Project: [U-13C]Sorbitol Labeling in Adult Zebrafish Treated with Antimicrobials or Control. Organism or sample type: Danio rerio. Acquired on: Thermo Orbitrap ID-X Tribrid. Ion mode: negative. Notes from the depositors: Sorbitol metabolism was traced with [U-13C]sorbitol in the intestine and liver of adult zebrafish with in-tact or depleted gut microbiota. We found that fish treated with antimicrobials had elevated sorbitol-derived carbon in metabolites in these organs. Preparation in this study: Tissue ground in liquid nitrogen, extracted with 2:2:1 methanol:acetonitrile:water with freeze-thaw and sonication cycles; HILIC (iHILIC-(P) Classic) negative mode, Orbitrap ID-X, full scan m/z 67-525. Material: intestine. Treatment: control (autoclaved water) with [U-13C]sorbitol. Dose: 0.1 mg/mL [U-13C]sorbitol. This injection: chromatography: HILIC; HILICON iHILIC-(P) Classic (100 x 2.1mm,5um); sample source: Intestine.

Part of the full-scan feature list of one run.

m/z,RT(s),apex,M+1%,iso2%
172.958,5,1.4e4,-,-
97.041,5,1.1e4,-,-
156.991,5,1.4e5,-,-
123.902,5,1.1e5,-,-
68.996,5,5.1e4,-,-
125.900,5,4.1e4,-,-
114.936,5,3.9e4,-,-
116.934,5,1.0e4,-,-
147.946,5,9.1e3,-,-
127.897,5,6.4e3,-,-
295.191,5,6.1e3,-,-
227.201,5,4.2e3,-,-
127.001,6,5.9e3,-,-
135.945,6,5.7e3,-,-
120.038,7,1.8e4,-,-
119.036,7,9.6e3,-,-
158.939,7,7.3e3,-,-
96.960,7,6.4e3,-,-
194.905,7,4.9e3,-,-
168.989,7,4.3e3,-,-
134.895,8,1.2e5,-,-
117.929,8,4.9e3,-,-
87.045,8,4.2e3,-,-
116.929,8,1.0e5,-,-
68.996,10,5.3e4,-,-
114.936,10,1.8e4,-,-
105.989,10,8.7e3,-,-
88.004,10,5.3e3,-,-
157.123,12,6.6e4,-,-
118.918,13,5.7e3,-,-
248.973,13,1.1e4,-,-
115.076,13,5.2e3,-,-
99.020,14,4.7e3,-,-
129.092,15,4.2e3,-,-
143.108,16,1.5e4,-,-
101.061,16,8.4e3,-,-
116.935,16,4.1e3,-,-
151.043,16,5.4e3,-,-
143.991,17,9.5e3,-,-
114.936,18,1.3e4,-,-
